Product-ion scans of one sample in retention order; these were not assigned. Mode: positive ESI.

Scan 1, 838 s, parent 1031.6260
Large (> 20 %): [974.5322 / 975.5691 / 976.4565 / 1013.7084 / 1014.7599]
Medium (5–20 %): [529.2340 / 531.2534 / 544.2789 / 691.5095 / 919.4592 / 977.2656]
Small (≤ 5 %): [473.4261 / 528.3722 / 545.3773 / 776.6053 / 793.4241 / 877.5083 / 918.4669 / 972.5554]

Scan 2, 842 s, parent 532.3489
Large (> 20 %): [375.1675 / 431.2290 / 487.2904]
Medium (5–20 %): [532.3475]

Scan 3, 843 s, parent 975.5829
Large (> 20 %): [375.1679 / 376.1713 / 377.1736 / 431.2297 / 432.2327]
Medium (5–20 %): [319.1058 / 320.1092 / 433.2356 / 488.2935]

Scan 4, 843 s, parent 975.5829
Large (> 20 %): [375.1465 / 376.1535 / 431.1964 / 432.2364 / 433.2253 / 487.3225 / 488.2777 / 489.2975]
Medium (5–20 %): [319.0669 / 320.0948 / 377.1292]
Small (≤ 5 %): [262.9671]

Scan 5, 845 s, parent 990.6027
Large (> 20 %): [462.4919 / 531.2523 / 532.3167 / 629.6681 / 650.0790 / 707.7045 / 719.3315 / 723.0939 / 831.0894 / 902.5939 / 903.6305 / 930.5300 / 934.5381 / 935.2979 / 937.6017 / 946.4543 / 953.1925 / 954.5723 / 958.5319 / 973.6798]
Medium (5–20 %): [432.2010 / 774.5192]

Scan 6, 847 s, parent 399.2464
Large (> 20 %): [143.0086 / 199.0703 / 299.1580]
Medium (5–20 %): [98.9831 / 101.0950 / 124.9982]
Small (≤ 5 %): [243.0965]

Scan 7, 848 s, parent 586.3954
Large (> 20 %): [487.3314 / 525.3026 / 526.3585 / 545.2368 / 569.1243]
Medium (5–20 %): [488.3465 / 527.3362 / 577.8268]
Small (≤ 5 %): [528.2783 / 562.9373]

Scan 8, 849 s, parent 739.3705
Large (> 20 %): [531.2688 / 545.4937 / 580.5179 / 641.6495 / 665.5490 / 677.3268 / 679.4351 / 720.5798 / 721.5393 / 722.3575]
Medium (5–20 %): [221.0360 / 252.8714 / 339.1704 / 509.3848 / 611.4275 / 627.1818 / 664.2783 / 672.5238 / 678.3735 / 681.9625 / 684.2173 / 694.4834]

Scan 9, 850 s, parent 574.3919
Large (> 20 %): [375.1677 / 431.2290 / 487.2899]
Small (≤ 5 %): [308.9865 / 324.6632 / 434.5028]

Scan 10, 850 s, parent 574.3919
Large (> 20 %): [431.1143 / 487.3854 / 539.4473 / 556.4166 / 557.2400]
Medium (5–20 %): [389.3257 / 407.2321 / 428.2619 / 486.7655 / 488.3750 / 514.3301 / 530.4293 / 531.9856 / 574.3976]
Small (≤ 5 %): [283.2931 / 315.2326 / 403.2540 / 439.3779 / 458.3434 / 475.1150 / 503.3800 / 566.5283]

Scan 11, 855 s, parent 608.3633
Large (> 20 %): [226.1315 / 230.1128 / 266.2771 / 321.2701 / 423.3574 / 544.4455 / 545.4327 / 549.2679 / 550.2751 / 551.5995 / 552.4208 / 553.2937 / 564.2893 / 591.3019 / 592.3513]
Medium (5–20 %): [138.1810 / 181.1727 / 352.1655 / 448.1845 / 508.0286 / 565.2888 / 599.6017]

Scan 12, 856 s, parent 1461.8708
Large (> 20 %): [588.4178 / 726.3387 / 773.4717 / 774.4715 / 975.5466 / 1115.3440 / 1122.8619 / 1159.5787 / 1270.6393 / 1290.4056 / 1291.8706 / 1371.6494 / 1373.7905 / 1376.6869 / 1398.4384 / 1420.4503 / 1430.2212 / 1444.4470]
Medium (5–20 %): [1264.4996 / 1310.1512 / 1395.5487 / 1418.4269]

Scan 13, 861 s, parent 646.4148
Large (> 20 %): [142.1010 / 160.1409 / 548.1678 / 586.3790 / 587.4725 / 588.3319 / 602.9499 / 628.5064 / 629.4078 / 646.4150]
Medium (5–20 %): [275.1649 / 483.3533 / 487.9309 / 496.5049 / 531.2089 / 541.5646 / 551.0341 / 561.1861 / 563.3497 / 564.4485 / 608.1540 / 612.6049]

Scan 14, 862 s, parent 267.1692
Large (> 20 %): [98.9832 / 185.1302 / 224.9762]
Medium (5–20 %): [227.9224 / 267.1716]
Small (≤ 5 %): [157.0990]

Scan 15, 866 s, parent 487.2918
Large (> 20 %): [375.1675]
Medium (5–20 %): [319.1053 / 431.2289]

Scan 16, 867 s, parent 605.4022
Large (> 20 %): [95.0844 / 97.1000 / 109.0998 / 111.1154 / 121.0996 / 123.1153 / 135.1151 / 149.1308 / 265.2500 / 563.2189]
Medium (5–20 %): [93.0688 / 107.0840 / 118.0849 / 125.1310 / 137.1305 / 151.1462 / 247.2393 / 267.2667 / 431.2215 / 545.2073 / 549.1624 / 564.2189]

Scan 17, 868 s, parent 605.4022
Large (> 20 %): [265.2421 / 547.3851 / 549.3414 / 562.2935 / 587.5243]
Medium (5–20 %): [247.2976 / 267.3162 / 341.2372 / 527.2623 / 529.2778 / 531.5504 / 545.2091 / 546.3593 / 586.3878 / 588.3812]
Small (≤ 5 %): [321.3658 / 325.3590 / 366.1848 / 507.2162 / 517.9205 / 548.3162 / 559.4474]

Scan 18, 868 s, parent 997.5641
Large (> 20 %): [509.2722 / 510.2749 / 511.2789]
Medium (5–20 %): [375.1497 / 531.2621]

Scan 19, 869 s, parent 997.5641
Large (> 20 %): [509.2816 / 510.2727 / 511.2910]

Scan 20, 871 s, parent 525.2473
Large (> 20 %): [322.1486 / 371.3798 / 466.9506 / 469.2144]
Medium (5–20 %): [307.7293 / 416.8626 / 507.1498]

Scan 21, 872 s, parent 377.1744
Large (> 20 %): [264.0471 / 265.0492 / 320.1091 / 321.1115 / 377.1739]
Medium (5–20 %): [263.0433]

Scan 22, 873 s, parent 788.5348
Large (> 20 %): [184.0710 / 603.5263]
Medium (5–20 %): [218.9942 / 232.7786 / 299.9388 / 319.0876 / 405.7144 / 423.7545 / 429.0533 / 505.7656 / 531.2455 / 664.5506 / 668.8037]
Small (≤ 5 %): [412.2088]

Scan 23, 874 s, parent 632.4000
Large (> 20 %): [128.1054 / 146.1158 / 532.2615 / 547.2298]
Medium (5–20 %): [95.0847 / 121.0183 / 133.0856 / 145.0949 / 146.9106 / 183.8034 / 196.0780 / 199.0385 / 224.9780 / 239.9837 / 287.2979 / 331.6580 / 403.6985 / 415.1882 / 444.9274 / 473.0044 / 550.2221 / 561.2238]

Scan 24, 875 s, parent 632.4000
Large (> 20 %): [146.0377 / 547.3033 / 572.3345 / 614.4634 / 615.5634]
Medium (5–20 %): [543.2656 / 557.6830 / 560.3347 / 574.3635 / 588.3136 / 613.4058]
Small (≤ 5 %): [342.3758 / 532.1929 / 563.3345 / 573.2153 / 576.4760 / 587.4009]

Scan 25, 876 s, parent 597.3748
Large (> 20 %): [235.2597 / 241.0775 / 253.2480 / 267.3221 / 271.7001 / 275.1553 / 296.1685 / 329.2507 / 369.2740 / 409.2537 / 463.4584 / 487.3630 / 525.0631 / 535.2540 / 541.1929 / 552.4883 / 553.5505 / 554.3480 / 561.6290 / 565.0379 / 579.4881 / 582.8357]

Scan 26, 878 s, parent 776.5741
Large (> 20 %): [591.6560 / 758.4557 / 759.5891]
Medium (5–20 %): [678.7797 / 691.4612 / 692.3148 / 694.4778 / 713.3180 / 734.3331 / 735.4982 / 748.4023 / 767.7002]
Small (≤ 5 %): [509.3733 / 545.5774]

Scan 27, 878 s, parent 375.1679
Large (> 20 %): [263.0440 / 319.1059 / 375.1682]

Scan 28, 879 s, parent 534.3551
Large (> 20 %): [376.1709 / 377.1735 / 432.2319 / 433.2353 / 489.2975]
Medium (5–20 %): [195.0000 / 375.1652 / 488.2915 / 534.3514]
Small (≤ 5 %): [431.2253]

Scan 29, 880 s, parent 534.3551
Large (> 20 %): [489.2913]
Medium (5–20 %): [432.2433 / 433.3338 / 488.2690]

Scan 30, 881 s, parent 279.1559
Large (> 20 %): [95.0844 / 149.0214 / 261.0872 / 261.2169]
Medium (5–20 %): [105.0322 / 107.0850 / 109.0999 / 119.0842 / 121.0997 / 123.1150 / 133.0266 / 133.0996 / 135.1157 / 137.1313 / 161.0580 / 201.0434 / 217.0966 / 223.0712 / 243.2064 / 246.0615 / 255.9115 / 261.1774]

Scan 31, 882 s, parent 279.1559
Large (> 20 %): [135.0876 / 205.1256 / 237.1410 / 261.2499]
Medium (5–20 %): [185.2020]

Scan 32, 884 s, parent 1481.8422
Large (> 20 %): [995.6824 / 996.7687 / 1425.9583 / 1427.3149]
Medium (5–20 %): [939.6976 / 997.8329 / 1090.5227 / 1091.7043 / 1134.4473 / 1137.6208 / 1204.9059 / 1259.3114 / 1324.2238 / 1398.3270 / 1423.7365 / 1432.8859 / 1450.2490 / 1450.8633 / 1460.6454 / 1462.8894 / 1464.0071 / 1464.6152]

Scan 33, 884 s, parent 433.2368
Large (> 20 %): [98.9832 / 208.9507 / 210.9475]
Medium (5–20 %): [320.9156 / 322.9127 / 377.1740]
Small (≤ 5 %): [212.9443 / 244.9942 / 377.0880]

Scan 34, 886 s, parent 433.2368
Large (> 20 %): [376.1064 / 377.1857]
Medium (5–20 %): [320.8804 / 322.9216]

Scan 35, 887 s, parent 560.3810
Large (> 20 %): [487.2620 / 543.1982]
Medium (5–20 %): [431.2219 / 544.3690 / 560.3811]

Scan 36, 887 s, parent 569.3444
Large (> 20 %): [511.2785]
Medium (5–20 %): [457.1563 / 475.1646 / 510.2752 / 513.2190 / 531.2291]

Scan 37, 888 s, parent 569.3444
Large (> 20 %): [511.3454 / 513.2260]
Medium (5–20 %): [509.3817 / 510.3569 / 533.3562 / 551.1440 / 552.2537 / 560.6551]
Small (≤ 5 %): [506.8118]

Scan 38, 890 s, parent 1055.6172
Large (> 20 %): [531.3422 / 547.2423]
Medium (5–20 %): [548.1069 / 569.4528 / 623.3214 / 667.3491 / 777.5282 / 882.4058 / 943.6896 / 946.6671 / 995.6434 / 1012.4861 / 1043.5779]
Small (≤ 5 %): [701.7607 / 757.3054 / 874.3625 / 1037.6312 / 1039.6288 / 1051.1219]

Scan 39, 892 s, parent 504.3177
Large (> 20 %): [375.1677 / 431.2283]
Medium (5–20 %): [319.1055 / 487.2899]

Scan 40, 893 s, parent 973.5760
Large (> 20 %): [375.1677 / 431.2292]
Medium (5–20 %): [319.1053 / 487.2894]

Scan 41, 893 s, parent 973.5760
Large (> 20 %): [375.1593 / 431.2341 / 487.2841]
Medium (5–20 %): [319.0758]
Small (≤ 5 %): [263.0220]

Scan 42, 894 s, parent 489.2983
Large (> 20 %): [320.1088 / 321.1114 / 376.1710 / 377.1738]
Medium (5–20 %): [263.0427 / 264.0463 / 265.0484 / 319.1039 / 375.1634]
Small (≤ 5 %): [433.2381]

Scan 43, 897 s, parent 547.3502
Large (> 20 %): [487.2470 / 529.3080 / 530.3854]
Medium (5–20 %): [207.9566 / 460.4854 / 488.2338 / 511.2164 / 538.8201]
Small (≤ 5 %): [459.3816 / 489.1043 / 524.7130]

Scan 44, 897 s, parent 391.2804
Large (> 20 %): [148.9685 / 195.1270 / 241.2829 / 261.1534 / 279.1450 / 331.0521 / 373.2665]
Medium (5–20 %): [113.0494 / 133.0755 / 177.1171 / 187.2122 / 206.1396 / 231.1771 / 274.0219 / 277.3244 / 319.2479 / 329.2249 / 335.4009 / 337.1888 / 345.1738 / 349.3237 / 355.2719]

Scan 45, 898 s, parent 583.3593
Large (> 20 %): [473.2399 / 525.2305 / 565.4238 / 566.4133]
Medium (5–20 %): [272.3037 / 372.4290 / 393.2219 / 409.3813 / 437.4811 / 449.2305 / 488.3601 / 495.4038 / 523.3258 / 538.5356 / 539.4311 / 548.2494 / 561.9355 / 564.4060 / 583.3524]
Small (≤ 5 %): [431.2792 / 476.4886 / 512.9453]

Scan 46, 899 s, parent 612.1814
Large (> 20 %): [149.0425 / 221.0811 / 223.0488 / 279.1110 / 285.0071 / 355.0647 / 356.0667 / 357.0629 / 375.1515 / 539.0923 / 595.1556]
Medium (5–20 %): [223.0784 / 271.2033 / 281.0495 / 283.0435 / 287.0033 / 299.0574 / 301.0547 / 335.1704 / 402.9773 / 417.0299 / 565.1402]

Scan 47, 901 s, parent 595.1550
Large (> 20 %): [335.2048 / 539.1660 / 565.2245]
Medium (5–20 %): [223.1945 / 271.2198 / 279.1275 / 389.0602 / 407.0004 / 449.2430 / 457.2664 / 483.0872 / 503.1617 / 509.0969 / 535.3447 / 540.2638 / 566.1536 / 576.5581 / 577.3156 / 578.2796]

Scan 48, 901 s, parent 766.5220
Large (> 20 %): [133.0844 / 177.1099 / 247.2027 / 291.2284]
Medium (5–20 %): [121.0634 / 131.0688 / 147.0788 / 149.0944 / 165.0889 / 175.0947 / 191.1037 / 209.1151 / 273.2177]
Small (≤ 5 %): [163.1098 / 193.1184 / 668.4733]

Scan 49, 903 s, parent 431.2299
Large (> 20 %): [98.9831 / 208.9505 / 210.9472 / 375.1676]
Medium (5–20 %): [319.1055 / 320.9153]

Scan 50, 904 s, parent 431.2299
Large (> 20 %): [320.8427 / 375.1015]
Medium (5–20 %): [318.8809]

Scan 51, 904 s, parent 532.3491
Large (> 20 %): [195.0003 / 375.1675 / 376.1709 / 431.2282 / 432.2324 / 488.2940]
Medium (5–20 %): [339.2851]
Small (≤ 5 %): [176.9901]

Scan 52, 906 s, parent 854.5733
Large (> 20 %): [133.0843 / 247.2025 / 291.2284]
Medium (5–20 %): [121.0634 / 131.0686 / 147.0787 / 149.0945 / 163.1095 / 165.0887 / 175.0935 / 177.1098 / 273.2178 / 669.4671 / 767.4518]
Small (≤ 5 %): [184.0703 / 193.1193 / 207.9950 / 289.2498]

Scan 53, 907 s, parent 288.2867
Large (> 20 %): [288.2862]
Medium (5–20 %): [106.0850 / 270.2759]
Small (≤ 5 %): [102.0901 / 177.0652 / 178.0685 / 227.1975]

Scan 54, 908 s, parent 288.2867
Large (> 20 %): [106.0189 / 227.1996 / 270.1986 / 271.2411]
Medium (5–20 %): [177.0313 / 228.1402 / 246.1862 / 256.2550 / 260.3061]
Small (≤ 5 %): [161.0984 / 218.1323]

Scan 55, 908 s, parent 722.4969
Large (> 20 %): [133.0843 / 247.2025 / 291.2282]
Medium (5–20 %): [121.0633 / 131.0686 / 147.0786 / 149.0942 / 163.1094 / 165.0888 / 175.0939 / 177.1097 / 184.0711 / 191.1046 / 209.1148 / 273.2176]
Small (≤ 5 %): [289.2493]

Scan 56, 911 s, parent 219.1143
Large (> 20 %): [91.1169 / 141.0397]
Medium (5–20 %): [145.0572 / 149.1447 / 163.1584 / 173.0914 / 175.9779 / 177.9679 / 201.1309 / 210.2520]

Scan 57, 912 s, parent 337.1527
Large (> 20 %): [277.1759 / 319.2112]
Medium (5–20 %): [109.0818 / 137.0845 / 191.1645 / 233.1278 / 261.1916 / 275.1269 / 279.0885 / 301.0858 / 309.2215 / 320.2056]
Small (≤ 5 %): [247.0879 / 293.2881 / 295.3568]

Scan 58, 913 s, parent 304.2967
Large (> 20 %): [212.1998 / 286.1646 / 287.1647]
Medium (5–20 %): [91.1268 / 152.0927 / 193.1644 / 213.2525 / 243.9407 / 260.2396]
Small (≤ 5 %): [107.0306 / 113.0561 / 190.0992 / 262.2737 / 276.8452]

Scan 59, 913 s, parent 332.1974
Large (> 20 %): [290.2440]
Medium (5–20 %): [91.0533 / 119.0842 / 136.1105 / 240.2655 / 248.1989]
Small (≤ 5 %): [136.1492 / 218.9858 / 231.8713 / 284.1970]

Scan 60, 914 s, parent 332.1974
Large (> 20 %): [219.1796 / 290.2625 / 297.1953 / 314.2517 / 315.1388]
Medium (5–20 %): [136.1703 / 211.0778 / 246.9787 / 272.1233 / 285.9575 / 287.1914 / 315.7982]
Small (≤ 5 %): [207.1887 / 271.1909 / 302.3498]

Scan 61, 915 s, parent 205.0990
Large (> 20 %): [135.0998 / 147.0603 / 149.0892 / 151.9857 / 159.0087 / 164.1053 / 168.8302 / 187.2367 / 201.0345 / 202.0376 / 202.8214]
Medium (5–20 %): [83.0064 / 121.0375 / 143.9620 / 160.0526 / 163.1077 / 177.0887]

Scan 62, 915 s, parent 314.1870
Large (> 20 %): [91.0532 / 105.0323 / 106.0357 / 255.8863 / 274.9640]
Medium (5–20 %): [92.0567 / 109.0998 / 111.0419 / 117.0683 / 122.0945 / 142.1573 / 184.9358 / 193.0976 / 202.9206 / 205.0981 / 209.0954 / 210.0970 / 218.1015 / 220.8789 / 263.0159 / 273.8961 / 296.1485]

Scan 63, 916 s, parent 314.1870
Large (> 20 %): [219.0626 / 297.1340]
Medium (5–20 %): [296.2155]

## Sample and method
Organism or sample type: Homo sapiens
Instrument: LTQ Orbitrap Velos
Run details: extract: MPLEx chloroform/methanol, organic phase (lipids); treatment: pandemic H1N1 influenza virus (Cal04); strain: Calu-3; material: cultured lung cells, lipid extract; method: lipidomics LC-MS/MS, positive mode, C18 column, LTQ Orbitrap Velos; time: 24 h
Data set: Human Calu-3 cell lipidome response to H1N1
